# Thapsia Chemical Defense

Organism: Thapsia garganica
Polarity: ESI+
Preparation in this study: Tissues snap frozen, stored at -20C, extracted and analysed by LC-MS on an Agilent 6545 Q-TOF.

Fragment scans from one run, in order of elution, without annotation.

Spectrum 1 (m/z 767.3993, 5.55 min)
767.397 32
724.410 8
723.408 100
399.178 13

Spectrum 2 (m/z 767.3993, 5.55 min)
767.395 1
724.411 2
723.407 27
663.385 8
400.181 3
399.178 100
355.189 1
339.156 14
325.238 7
295.167 4

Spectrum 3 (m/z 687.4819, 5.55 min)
687.479 100
683.059 1
671.487 2
670.474 2
669.468 6
616.393 2
599.389 3
576.631 1
576.396 1
575.503 17
575.393 3
558.388 2
557.382 1
535.360 3
518.353 2
476.272 2
474.367 1
448.092 1
434.261 1
406.275 1
371.100 1
355.070 1
345.192 2
344.186 3
337.162 2
326.239 1
297.077 1
263.227 1

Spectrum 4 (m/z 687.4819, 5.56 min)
687.479 100
670.476 5
669.470 24
600.389 3
599.393 35
587.386 5
580.852 2
576.396 6
575.505 7
575.391 3
571.396 4
569.376 4
559.387 2
559.366 4
558.388 11
547.363 11
535.360 3
518.359 4
517.345 4
513.346 3
503.334 4
488.745 2
487.338 3
461.288 4
458.301 4
434.264 6
429.087 6
375.250 3
335.218 3
326.237 4
285.166 4
263.123 3
240.149 3
223.130 3
199.148 5
163.087 4

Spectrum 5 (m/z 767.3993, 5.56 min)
767.398 32
724.411 8
723.408 100
399.178 15

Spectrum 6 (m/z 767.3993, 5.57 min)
767.401 1
724.412 2
723.407 25
664.392 1
663.386 8
443.166 1
400.180 4
399.178 100
355.188 2
339.157 16
325.237 8
295.167 4
269.211 1
83.085 1

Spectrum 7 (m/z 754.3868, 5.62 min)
754.388 100
736.480 1
711.400 1
710.530 1
710.398 21
709.395 1
386.167 3
385.163 2

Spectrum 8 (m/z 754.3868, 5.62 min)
754.387 40
711.401 4
710.397 100
709.394 4
386.166 9
385.164 8

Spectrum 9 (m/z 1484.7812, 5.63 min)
1484.776 13
871.589 2
755.563 1
755.454 2
755.390 2
755.332 1
754.858 1
754.732 3
754.642 1
754.600 2
754.531 2
754.388 100
753.658 2
753.515 2
753.383 96
752.354 2
710.398 7
709.392 10
650.443 2
386.166 1
385.160 2

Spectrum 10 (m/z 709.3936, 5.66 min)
709.394 25
665.399 2
575.506 1
386.163 1
385.259 3
385.163 100
366.232 1
365.231 25
341.172 4
339.156 1
325.238 6
323.163 11
270.216 1
269.211 3
255.098 2
223.208 1
139.111 1
137.096 2
134.983 2
67.054 1
57.070 1

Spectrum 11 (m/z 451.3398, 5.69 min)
451.344 100
107.084 22

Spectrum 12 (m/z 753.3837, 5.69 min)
753.384 69
749.703 3
735.562 4
721.491 2
719.376 4
715.117 2
710.401 6
709.392 100
612.453 2
505.274 2
491.214 4
429.157 7
429.116 4
388.293 4
385.162 23
377.159 4
367.154 2
112.120 3

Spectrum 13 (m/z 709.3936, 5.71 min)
709.395 17
665.404 2
429.239 2
386.166 9
385.399 1
385.163 100
385.081 1
384.172 1
365.231 29
341.171 3
339.156 2
325.238 6
324.164 3
323.162 9
269.212 4
248.027 1
205.198 2
165.055 2
135.114 1
134.981 1
107.085 2
93.070 2
83.084 2
58.073 2

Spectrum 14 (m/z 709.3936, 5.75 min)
709.395 21
665.404 2
386.169 2
385.260 3
385.164 100
366.236 1
365.231 26
341.176 2
325.237 7
323.162 16
269.211 2
97.102 1
81.071 2

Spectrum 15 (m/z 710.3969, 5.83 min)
710.397 9
667.417 5
666.536 2
666.407 100
665.405 3
447.249 2
414.254 4
410.291 3
386.166 15
385.160 6
384.177 2
342.178 37
341.173 59
326.243 13
325.239 18
310.203 3
298.188 14
297.184 12
270.212 5
269.212 11
252.203 5
224.208 2
181.183 4
167.144 4
135.117 3
134.982 5
111.080 3
109.100 3
98.105 4
97.099 3
96.087 3
91.056 4
86.097 4
85.065 3
81.071 3
67.054 4

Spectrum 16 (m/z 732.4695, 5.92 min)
732.468 4
664.474 4
659.446 2
453.363 1
448.278 3
383.239 4
327.155 2
325.874 1
325.237 24
298.269 2
280.263 3
271.166 7
269.213 5
241.217 4
241.158 4
223.205 3
223.065 1
221.130 4
214.114 4
211.148 3
205.195 7
197.131 2
184.073 24
137.096 4
125.000 1
123.984 2
110.098 4
95.085 4
86.095 3
81.068 2
79.052 2
74.057 3
71.084 2
60.043 2
46.064 100
44.048 2

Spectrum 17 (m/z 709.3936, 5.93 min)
709.391 2
666.407 7
665.529 2
665.404 100
597.480 3
575.503 2
385.164 9
347.219 4
341.241 2
341.173 89
326.240 2
325.238 40
309.202 1
297.184 33
269.211 6
251.201 3
223.207 6
205.195 3
181.158 2
167.143 3
157.161 2
153.127 2
137.131 2
135.116 2
134.981 3
133.100 1
125.129 2
123.116 2
111.117 2
97.065 2
95.086 5
85.100 1
81.069 2
71.084 2
69.070 1
57.069 2

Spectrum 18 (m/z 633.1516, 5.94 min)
633.151 100
630.434 1
629.634 1
629.411 1
587.635 1
532.436 1
468.087 1
451.841 1
371.882 1
360.068 1
359.067 1
359.008 1
357.928 1
343.018 1
333.205 2
285.045 1
284.050 1
281.052 2
270.993 1
268.996 3
267.999 2
239.236 1
223.061 2
210.029 2
209.028 2
147.065 2
145.021 1
109.100 2
74.047 4
73.046 6
61.050 2
60.043 1

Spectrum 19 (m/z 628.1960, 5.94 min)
446.121 1
445.120 9
430.091 2
429.089 16
372.103 2
371.196 2
371.102 79
356.073 5
355.163 3
355.071 100
342.015 1
341.018 13
298.084 1
297.082 9
282.050 1
281.052 15
266.999 8
224.067 2
223.064 27
221.085 2
207.032 3
149.044 4
147.064 2
73.046 5
45.033 1

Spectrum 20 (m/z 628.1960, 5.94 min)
356.074 1
355.070 27
342.021 1
341.018 22
324.985 4
282.053 2
281.133 1
281.052 47
268.978 1
268.002 2
267.233 1
266.999 84
265.020 3
250.969 2
224.065 3
223.063 26
207.032 33
191.000 2
149.045 6
147.065 10
73.088 4
73.047 100
45.014 2

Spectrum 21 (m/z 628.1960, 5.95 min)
371.101 1
356.069 3
355.071 36
342.018 2
341.019 29
339.037 1
324.986 5
282.051 2
281.134 2
281.052 55
267.998 5
267.081 3
267.000 90
265.019 1
250.968 2
224.063 1
223.064 33
221.083 1
209.014 1
207.106 1
207.032 44
149.044 9
147.065 13
74.047 2
73.088 4
73.047 100
45.015 1

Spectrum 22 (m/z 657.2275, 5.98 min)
657.228 69
653.536 2
640.089 1
594.166 4
545.413 1
446.123 6
445.117 2
377.827 1
373.102 1
372.103 14
371.101 8
358.071 1
242.072 1
224.062 1
223.060 2
222.084 2
47.068 5
46.065 100

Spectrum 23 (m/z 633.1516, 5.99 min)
633.152 100
629.991 1
420.037 1
358.068 2
355.917 1
355.170 3
346.013 2
342.947 1
327.981 2
284.084 1
284.053 6
283.050 2
271.990 1
270.073 1
268.998 4
267.008 1
226.068 1
225.059 2
149.044 2
75.043 3
73.046 4

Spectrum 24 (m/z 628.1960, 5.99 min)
356.072 2
355.072 27
342.021 1
341.018 23
339.042 2
324.987 4
282.052 4
281.136 2
281.052 43
268.000 5
267.083 1
267.000 68
265.020 2
262.144 1
250.965 1
223.064 25
207.105 1
207.032 39
149.044 4
147.066 9
74.046 1
73.100 2
73.089 3
73.047 100
46.065 1
45.033 2
45.014 2

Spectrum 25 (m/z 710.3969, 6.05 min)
710.401 8
574.270 3
573.264 32
572.257 13
516.192 4
514.252 6
488.233 3
459.198 3
420.092 3
386.167 19
385.162 23
360.074 4
348.223 12
347.218 7
341.171 4
326.239 11
325.236 8
304.057 3
269.211 4
250.041 5
249.034 41
248.109 4
248.029 100
247.020 3
205.195 6
205.042 3
204.039 17
189.016 11
179.179 3
171.137 3
153.127 3
145.023 3
144.102 3
125.130 4
121.101 3
51.021 3

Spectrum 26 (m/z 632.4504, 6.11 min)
632.451 39
341.018 2
325.236 13
309.224 2
308.284 3
308.220 100
269.210 4
251.201 2
244.135 1
224.207 1
205.194 2
137.133 1
135.118 4
121.100 2
111.081 1
107.083 2
98.103 1
97.100 3
83.085 4
46.064 2

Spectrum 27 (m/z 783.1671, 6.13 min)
783.170 100
781.549 1
780.446 1
778.304 1
741.273 1
739.461 3
724.584 1
724.486 4
723.561 1
723.485 10
714.480 2
643.288 2
600.353 1
464.326 1
432.327 1
428.149 2
413.265 5
393.296 2
339.190 2
275.775 1
185.077 3
184.986 1
184.145 1
184.072 17
147.031 1
146.981 8
105.110 3
85.100 2
68.056 1
41.039 5

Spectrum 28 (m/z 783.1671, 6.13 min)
783.170 100
778.352 1
752.418 2
737.458 2
725.608 2
724.191 2
695.488 3
623.500 1
600.497 3
599.501 1
598.491 4
597.480 3
578.516 1
577.508 3
576.508 3
574.218 1
479.339 4
428.176 6
427.248 4
398.167 4
393.673 4
385.229 3
377.321 4
360.236 2
356.276 1
223.065 8
211.011 2
184.144 3
184.073 66
183.166 1
148.984 8
147.187 2
146.979 2
86.096 8
59.048 8
43.053 8

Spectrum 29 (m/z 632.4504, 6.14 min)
632.452 54
431.810 1
431.787 3
356.067 1
348.257 3
325.237 15
309.845 1
309.208 4
309.163 1
309.146 2
309.020 1
308.702 1
308.309 2
308.220 100
290.209 2
272.271 2
269.212 7
223.205 3
219.917 1
205.194 6
167.145 2
149.132 4
137.129 4
135.117 2
127.074 2
125.130 1
123.117 2
107.084 4
97.099 3
81.070 4
73.047 4
67.053 4
57.068 2

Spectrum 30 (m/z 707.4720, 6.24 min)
707.474 100
613.867 1
551.352 1
522.997 1
463.970 1
384.241 3
384.177 1
383.738 1
383.697 1
383.410 1
383.362 1
383.339 1
383.241 65
325.238 11
269.216 2
243.211 1
223.208 1
208.034 1
185.075 3
184.073 1
135.113 1
123.116 2
97.100 2
97.062 1
73.082 1
71.084 1
59.072 1

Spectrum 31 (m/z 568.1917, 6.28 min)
515.448 2
446.123 6
429.088 18
415.037 21
385.116 3
371.362 3
371.159 2
371.100 48
355.273 3
355.163 2
355.071 100
341.017 13
327.199 4
297.809 3
297.316 2
297.081 10
282.051 6
281.051 64
266.998 11
252.200 3
239.282 2
238.082 7
237.760 2
237.078 27
223.742 3
223.065 17
221.790 2
219.937 2
208.028 2
207.031 8
163.059 6
147.066 16
133.086 4
115.021 2
102.053 6
73.047 10

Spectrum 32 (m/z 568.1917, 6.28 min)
566.683 4
414.087 4
355.071 11
341.019 8
327.373 4
326.964 9
311.094 5
282.049 4
281.053 79
267.997 2
267.257 7
267.087 2
266.999 77
265.022 6
248.990 9
238.078 8
237.212 2
237.080 100
231.134 4
223.062 32
223.025 3
221.082 6
207.108 2
207.068 18
207.034 54
205.055 7
205.015 2
163.175 2
147.178 3
147.065 33
95.085 8
74.049 10
73.089 3
73.063 20
73.047 78
45.015 9

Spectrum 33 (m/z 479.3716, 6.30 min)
479.371 100
476.580 9
207.239 3
207.149 98
74.096 72

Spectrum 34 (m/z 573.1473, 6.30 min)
573.147 100
569.775 1
569.684 3
523.345 1
437.906 1
189.055 6
78.959 1

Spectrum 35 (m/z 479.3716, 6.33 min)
479.368 100
266.323 17
196.174 24
153.918 26
153.123 5

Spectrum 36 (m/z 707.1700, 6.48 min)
707.169 100
642.967 1
599.573 1
595.466 2
418.041 1
355.066 3
344.016 1
318.051 1
291.045 2
289.340 1
284.048 1
271.003 3
269.004 2
250.983 1
134.983 2
133.101 1
85.099 3
73.046 3

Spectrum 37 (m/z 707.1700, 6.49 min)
707.171 100
703.063 1
702.834 1
689.305 1
663.388 1
411.090 2
359.075 1
358.064 2
357.070 3
344.164 1
294.233 1
282.047 1
268.259 1
225.068 1
184.071 3
150.041 3
149.085 1
149.064 2
147.065 3
134.985 1
55.053 4

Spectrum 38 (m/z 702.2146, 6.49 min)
685.505 3
669.186 2
588.402 3
519.140 2
504.109 1
503.305 2
503.110 6
446.121 5
445.120 47
430.090 9
429.184 2
429.090 96
415.033 2
372.104 10
371.849 1
371.197 2
371.102 100
356.072 5
355.221 2
355.070 88
341.018 34
326.962 2
298.086 1
297.083 16
282.054 3
281.052 21
266.997 3
223.112 2
223.065 39
221.095 2
221.082 3
149.045 10
147.065 4
81.030 3
73.047 10
59.060 1

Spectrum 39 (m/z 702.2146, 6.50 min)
684.460 2
430.096 2
429.090 2
424.193 3
415.035 3
356.303 1
355.821 3
355.364 1
355.168 1
355.071 57
353.410 2
342.021 5
341.111 1
341.018 61
324.987 4
282.052 3
281.136 1
281.051 58
268.979 3
268.003 8
267.078 2
266.999 100
223.140 1
223.064 33
221.084 9
209.008 2
207.032 35
190.995 2
158.974 3
148.063 2
147.089 2
147.065 14
85.101 3
73.101 2
73.079 4
73.046 92

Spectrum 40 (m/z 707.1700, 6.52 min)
707.169 100
702.934 1
644.381 6
579.409 3
529.648 9
443.971 5
383.239 3
286.043 5
224.067 3
185.130 1
185.099 3
185.079 12
152.113 3
102.073 1
75.043 10
73.079 1
73.061 3
73.046 25
